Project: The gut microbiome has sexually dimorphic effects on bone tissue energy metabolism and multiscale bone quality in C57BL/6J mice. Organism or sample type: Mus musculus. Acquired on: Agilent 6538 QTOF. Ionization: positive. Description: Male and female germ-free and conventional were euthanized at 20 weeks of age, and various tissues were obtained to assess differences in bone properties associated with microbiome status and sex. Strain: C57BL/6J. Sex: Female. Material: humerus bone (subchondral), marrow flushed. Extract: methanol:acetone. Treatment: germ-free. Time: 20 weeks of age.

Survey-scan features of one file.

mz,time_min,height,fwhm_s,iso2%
244.915,18.15,3.7e3,212,-
134.891,18.15,3.0e3,110,-
148.906,18.15,1.4e3,18,-
217.097,18.17,3.6e3,16,-
110.067,18.17,1.3e3,22,-
138.101,18.19,2.6e3,5,-
193.928,18.19,2.4e3,8,-
120.964,18.22,7.2e3,41,-
240.958,18.22,2.5e3,20,-
146.077,18.22,1.1e3,19,-
133.924,18.24,3.2e3,196,-
111.940,18.24,2.2e3,27,-
231.905,18.24,1.7e3,18,-
218.915,18.24,1.2e3,11,-
149.042,18.26,1.7e3,50,-
110.974,18.26,1.3e3,10,-
134.988,18.26,1.2e3,11,-
126.961,18.28,2.3e3,37,-
198.905,18.28,1.2e3,8,-
193.923,18.31,2.5e3,22,-
243.936,18.31,1.6e3,45,-
124.012,18.35,2.8e3,165,-
120.952,18.35,2.0e3,16,-
305.154,18.35,1.6e3,11,-
166.936,18.37,3.8e3,211,-
285.271,18.37,3.0e3,10,-
158.972,18.37,2.7e3,34,-
158.959,18.37,1.9e3,30,-
106.062,18.37,1.5e3,35,-
100.939,18.40,4.4e3,15,-
112.987,18.40,1.7e3,23,-
305.239,18.42,1.9e3,33,-
193.972,18.42,1.2e3,11,-
120.968,18.44,7.7e3,23,-
130.155,18.44,1.7e3,29,-
181.981,18.47,6.2e3,241,-
138.101,18.47,2.9e3,18,-
301.134,18.47,1.5e3,41,-
111.011,18.47,1.4e3,19,-
132.936,18.47,1.4e3,26,-
130.978,18.49,1.8e3,14,-
217.103,18.51,4.3e3,33,-
240.958,18.51,1.7e3,22,-
100.928,18.53,8.3e3,206,-
204.884,18.53,1.9e3,37,-
172.861,18.56,2.0e3,20,-
111.943,18.56,2.0e3,14,-
123.027,18.56,1.6e3,83,-
141.957,18.58,8.9e3,12,-
143.995,18.58,2.1e3,23,-
130.982,18.58,1.9e3,19,-
158.959,18.58,1.7e3,27,-
126.062,18.58,1.7e3,52,-
111.965,18.58,1.6e3,68,-
118.907,18.60,3.8e3,123,-
220.932,18.60,2.3e3,136,-
126.957,18.60,1.9e3,20,-
208.911,18.60,1.8e3,16,-
112.987,18.60,1.5e3,10,-
108.077,18.60,1.5e3,14,-
138.961,18.60,1.5e3,8,-
425.210,18.60,1.4e3,10,-
158.976,18.62,2.8e3,25,-
150.933,18.62,2.0e3,27,-
150.912,18.62,1.9e3,18,-
115.975,18.65,4.6e3,177,-
138.994,18.65,3.3e3,146,-
285.276,18.65,2.0e3,19,-
191.938,18.65,1.9e3,101,-
133.008,18.65,1.2e3,8,-
116.992,18.67,2.9e3,140,-
136.057,18.67,2.9e3,46,-
121.968,18.67,1.7e3,29,-
148.906,18.67,1.5e3,18,-
176.986,18.67,1.4e3,27,-
149.042,18.69,1.9e3,52,-
305.154,18.69,1.5e3,12,-
131.927,18.71,8.4e3,200,-
130.978,18.71,2.3e3,12,-
161.981,18.71,1.7e3,12,-
198.909,18.71,1.4e3,35,-
226.901,18.74,1.7e3,20,-
172.856,18.76,2.0e3,60,-
204.889,18.76,1.8e3,19,-
110.970,18.76,1.7e3,154,-
110.056,18.76,1.6e3,40,-
266.954,18.76,1.5e3,15,-
107.947,18.78,8.4e3,183,-
215.119,18.78,1.5e3,12,-
240.953,18.81,2.3e3,98,-
120.903,18.81,1.6e3,78,-
156.957,18.81,1.3e3,14,-
132.899,18.85,3.2e3,193,-
193.928,18.85,2.5e3,18,-
138.101,18.85,2.4e3,23,-
209.978,18.85,1.4e3,16,-
134.940,18.87,3.0e3,124,-
132.063,18.87,2.2e3,75,-
110.067,18.87,1.5e3,22,-
1543.938,18.87,1.2e3,8,-
243.936,18.87,1.2e3,7,-
145.925,18.87,1.1e3,12,-
178.024,18.90,2.0e3,75,-
231.900,18.90,1.2e3,18,-
152.901,18.92,2.8e3,27,-
226.901,18.92,1.6e3,5,-
143.995,18.92,1.5e3,16,-
134.988,18.94,1.7e3,33,-
112.987,18.94,1.6e3,34,-
128.948,18.96,3.4e3,146,-
208.906,18.96,1.7e3,41,-
193.972,18.96,1.6e3,41,-
141.957,18.99,9.9e3,18,-
192.937,18.99,4.5e3,223,-
226.906,18.99,1.5e3,8,-
245.095,18.99,1.4e3,19,-
159.965,18.99,1.1e3,12,-
126.961,19.01,3.0e3,22,-
142.958,19.01,2.0e3,41,-
176.986,19.01,1.7e3,12,-
239.234,19.03,1.6e3,18,-
116.947,19.03,1.6e3,11,-
158.946,19.06,3.0e3,87,-
111.940,19.06,2.8e3,19,-
149.905,19.06,1.6e3,25,-
217.857,19.06,1.3e3,10,-
230.884,19.10,5.6e3,139,-
175.915,19.10,2.9e3,117,-
110.956,19.10,2.7e3,8,-
140.981,19.10,1.4e3,10,-
246.857,19.12,3.7e3,63,-
123.007,19.12,2.9e3,208,-
285.276,19.12,2.5e3,26,-
100.953,19.15,9.3e3,234,-
110.941,19.15,6.3e3,127,-
164.992,19.15,2.9e3,181,-
193.923,19.15,2.7e3,35,-
138.097,19.15,1.9e3,12,-
120.949,19.15,1.6e3,10,-
140.956,19.17,9.4e3,260,-
124.963,19.17,5.6e3,217,-
1243.957,19.17,2.5e3,222,-
381.291,19.17,1.7e3,22,-
148.906,19.17,1.4e3,15,-
136.996,19.19,6.7e3,242,-
114.955,19.19,4.8e3,177,-
137.962,19.19,3.5e3,181,-
126.062,19.19,1.6e3,14,-
130.155,19.19,1.4e3,7,-
201.883,19.21,2.4e3,52,-
215.083,19.21,1.3e3,10,-
231.905,19.21,1.2e3,12,-
150.929,19.24,1.9e3,41,-
120.952,19.24,1.8e3,26,-
126.997,19.24,1.6e3,41,-
116.973,19.26,4.6e3,185,-
193.928,19.26,2.2e3,19,-
100.939,19.28,4.6e3,15,-
150.912,19.28,2.2e3,31,-
198.909,19.28,1.5e3,18,-
105.940,19.28,1.4e3,20,-
132.936,19.31,2.0e3,35,-
130.962,19.33,1.5e3,19,-
1521.956,19.33,1.4e3,227,-
305.154,19.33,1.3e3,30,-
120.964,19.35,7.6e3,15,-
138.101,19.35,2.1e3,8,-
111.965,19.35,1.9e3,29,-
245.095,19.35,1.7e3,30,-
147.087,19.35,1.6e3,19,-
146.077,19.35,1.4e3,25,-
178.024,19.37,2.3e3,127,-
160.982,19.37,2.2e3,83,-
143.995,19.37,1.8e3,40,-
132.099,19.37,1.2e3,12,-
141.957,19.40,8.6e3,12,-
122.946,19.40,5.7e3,237,-
1559.909,19.40,1.6e3,244,-
162.903,19.40,1.1e3,11,-
115.956,19.42,9.2e3,212,-
217.097,19.42,3.6e3,19,-
120.949,19.42,1.7e3,14,-
132.063,19.44,2.0e3,94,-
138.961,19.44,1.8e3,95,-
116.928,19.46,3.8e3,166,-
153.000,19.46,1.8e3,7,-
217.103,19.49,4.6e3,67,-
149.905,19.49,1.3e3,12,-
305.239,19.49,1.3e3,34,-
120.968,19.51,7.5e3,42,-
168.951,19.51,3.2e3,132,-
266.954,19.51,1.5e3,38,-
116.958,19.51,1.5e3,26,-
156.957,19.51,1.3e3,30,-
285.271,19.53,2.1e3,34,-
204.889,19.53,1.4e3,19,-
305.148,19.53,1.3e3,19,-
214.915,19.55,4.0e3,99,-
130.982,19.55,2.8e3,65,-
132.099,19.55,1.5e3,45,-
177.950,19.55,1.2e3,19,-
149.901,19.58,1.4e3,14,-
208.911,19.58,1.3e3,7,-
138.097,19.60,1.8e3,19,-
133.004,19.60,1.7e3,30,-
110.067,19.60,1.5e3,42,-
1543.935,19.60,1.3e3,34,-
239.234,19.62,1.5e3,31,-
243.936,19.62,1.4e3,19,-
208.906,19.65,1.7e3,16,-
226.906,19.65,1.1e3,19,-
147.087,19.67,1.8e3,20,-
153.000,19.69,1.2e3,12,-
146.077,19.71,1.4e3,11,-
134.887,19.74,2.5e3,7,-
204.884,19.74,1.6e3,14,-
142.958,19.74,1.6e3,19,-
425.210,19.74,1.4e3,41,-
295.188,19.74,9.0e2,12,-
139.002,19.76,1.9e3,14,-
134.988,19.76,1.9e3,61,-
108.957,19.78,4.6e3,200,-
297.164,19.78,1.4e3,22,-
128.960,19.80,1.9e3,31,-
100.074,19.80,1.7e3,16,-
149.021,19.80,1.3e3,15,-
116.947,19.83,1.4e3,20,-
381.291,19.83,1.2e3,23,-
136.057,19.85,4.2e3,139,-
138.101,19.85,2.1e3,27,-
105.940,19.85,1.7e3,45,-
220.927,19.85,1.3e3,7,-
150.123,19.85,1.2e3,11,-
105.008,19.85,1.2e3,26,-
123.027,19.85,1.2e3,15,-
126.062,19.87,1.2e3,15,-
172.861,19.87,9.7e2,14,-
148.906,19.90,1.9e3,19,-
1259.931,19.92,1.9e3,178,-
121.968,19.92,1.5e3,15,-
102.127,19.92,1.3e3,27,-
195.909,19.94,3.9e3,41,-
102.937,19.94,3.7e3,178,-
231.905,19.94,1.3e3,12,-
137.962,19.96,2.7e3,44,-
285.276,19.96,2.4e3,41,-
156.957,19.96,1.5e3,10,-
112.987,19.96,1.5e3,54,-
133.008,19.96,1.1e3,10,-
1543.937,19.96,1.0e3,8,-
132.936,19.99,2.1e3,27,-
124.036,19.99,1.3e3,14,-
215.083,19.99,1.2e3,11,-
220.932,20.01,1.7e3,18,-
191.938,20.01,1.7e3,67,-
319.219,20.01,1.1e3,14,-
217.097,20.03,4.0e3,5,-
124.986,20.03,9.8e2,14,-
277.210,20.03,9.7e2,11,-
1221.977,20.05,2.2e3,148,-
301.134,20.08,1.8e3,120,-
130.155,20.10,2.0e3,23,-
226.901,20.10,1.7e3,10,-
158.976,20.12,3.1e3,61,-
240.958,20.12,2.3e3,38,-
113.939,20.12,1.6e3,42,-
133.908,20.12,1.5e3,15,-
118.907,20.15,2.4e3,16,-
204.884,20.15,1.3e3,18,-
208.911,20.15,9.2e2,10,-
110.941,20.17,4.3e3,80,-
176.986,20.17,1.5e3,46,-
270.912,20.17,1.4e3,8,-
126.965,20.19,2.3e3,38,-
215.119,20.19,1.5e3,22,-
138.097,20.21,2.2e3,22,-
285.271,20.21,2.2e3,10,-
250.174,20.21,1.3e3,15,-
239.234,20.21,1.1e3,11,-
120.968,20.24,5.8e3,23,-
231.905,20.24,1.6e3,26,-
111.965,20.24,1.6e3,27,-
215.083,20.24,1.3e3,7,-
269.129,20.24,1.2e3,15,-
123.027,20.24,1.0e3,18,-
220.927,20.26,1.4e3,8,-
130.982,20.28,2.1e3,16,-
149.901,20.28,1.7e3,19,-
111.011,20.28,1.5e3,18,-
172.856,20.28,1.3e3,12,-
143.995,20.28,1.2e3,29,-
1543.938,20.28,1.2e3,35,-
245.095,20.30,1.5e3,26,-
126.062,20.30,1.2e3,16,-
102.053,20.33,3.2e3,37,-
381.291,20.33,1.8e3,102,-
110.056,20.33,1.5e3,59,-
240.953,20.35,1.9e3,8,-
110.974,20.35,1.6e3,16,-
297.164,20.35,1.5e3,12,-
342.231,20.37,1.0e3,15,-
130.978,20.39,2.5e3,11,-
146.077,20.39,1.2e3,15,-
193.991,20.42,2.0e3,212,-
294.896,20.42,1.9e3,63,-
208.906,20.42,1.3e3,19,-
145.925,20.44,1.4e3,16,-
102.123,20.44,1.2e3,11,-
138.097,20.46,1.9e3,37,-
147.087,20.46,1.9e3,31,-
132.936,20.46,1.7e3,59,-
128.960,20.46,1.5e3,8,-
156.957,20.46,1.4e3,12,-
220.932,20.49,1.5e3,11,-
295.188,20.49,1.2e3,30,-
149.905,20.51,1.6e3,11,-
305.239,20.51,1.4e3,48,-
117.931,20.53,3.7e3,50,-
120.949,20.53,1.6e3,25,-
158.959,20.58,1.9e3,54,-
193.928,20.58,1.9e3,19,-
204.889,20.58,1.4e3,22,-
243.936,20.60,1.5e3,23,-
126.997,20.60,1.3e3,15,-
146.077,20.60,1.2e3,10,-
109.099,20.60,1.2e3,22,-
137.962,20.62,3.3e3,22,-
102.951,20.67,2.9e3,128,-
100.074,20.67,1.5e3,35,-
132.099,20.67,1.3e3,8,-
176.926,20.69,4.9e3,142,-
130.998,20.69,3.3e3,123,-
297.164,20.69,1.5e3,48,-
240.953,20.71,1.2e3,15,-
156.957,20.71,1.2e3,8,-
120.968,20.74,5.2e3,33,-
100.939,20.74,4.9e3,26,-
217.097,20.74,4.4e3,35,-
152.901,20.74,2.0e3,37,-
147.087,20.74,1.5e3,7,-
226.901,20.74,1.4e3,29,-
133.008,20.74,1.3e3,20,-
111.011,20.74,1.2e3,12,-
111.965,20.74,1.1e3,20,-
161.977,20.76,2.2e3,44,-
148.906,20.76,1.7e3,18,-
113.939,20.76,1.4e3,8,-
134.988,20.78,1.9e3,46,-
319.219,20.78,1.4e3,18,-
295.188,20.78,1.1e3,14,-
134.891,20.80,2.7e3,49,-
176.986,20.80,1.7e3,52,-
153.000,20.80,1.5e3,49,-
110.956,20.83,1.9e3,27,-
277.210,20.83,1.6e3,20,-
239.234,20.83,1.3e3,14,-
141.957,20.85,5.9e3,10,-
193.923,20.85,2.2e3,53,-
126.961,20.87,1.9e3,11,-
120.078,20.87,1.5e3,22,-
114.951,20.89,3.8e3,11,-
158.972,20.89,2.7e3,31,-
130.978,20.89,2.2e3,14,-
167.913,20.89,1.2e3,7,-
118.907,20.92,2.7e3,25,-
149.901,20.92,1.8e3,26,-
110.970,20.92,1.2e3,8,-
112.987,20.92,1.1e3,34,-
258.247,20.92,9.5e2,12,-
120.964,20.94,4.5e3,11,-
138.101,20.94,2.0e3,56,-
269.129,20.94,1.2e3,14,-
321.236,20.94,1.1e3,12,-
369.345,20.94,1.1e3,12,-
133.008,20.94,1.1e3,15,-
114.914,20.94,1.1e3,7,-
111.940,20.99,2.1e3,19,-
246.857,20.99,1.4e3,14,-
151.918,21.01,1.1e3,12,-
130.982,21.03,2.8e3,8,-
149.042,21.03,2.3e3,89,-
110.974,21.03,2.2e3,12,-
191.952,21.03,1.9e3,23,-
231.905,21.03,1.4e3,45,-
121.968,21.03,1.4e3,16,-
158.959,21.05,2.0e3,8,-
113.935,21.05,1.3e3,11,-
130.922,21.08,3.6e3,133,-
111.965,21.08,1.7e3,7,-
173.076,21.08,1.4e3,18,-
215.083,21.08,1.4e3,18,-
102.951,21.10,2.1e3,26,-
161.977,21.10,2.0e3,25,-
217.103,21.12,4.3e3,61,-
114.955,21.12,3.1e3,12,-
143.995,21.12,1.4e3,38,-
142.974,21.14,3.0e3,50,-
130.978,21.14,2.1e3,11,-
142.958,21.14,1.0e3,11,-
145.925,21.17,1.5e3,26,-
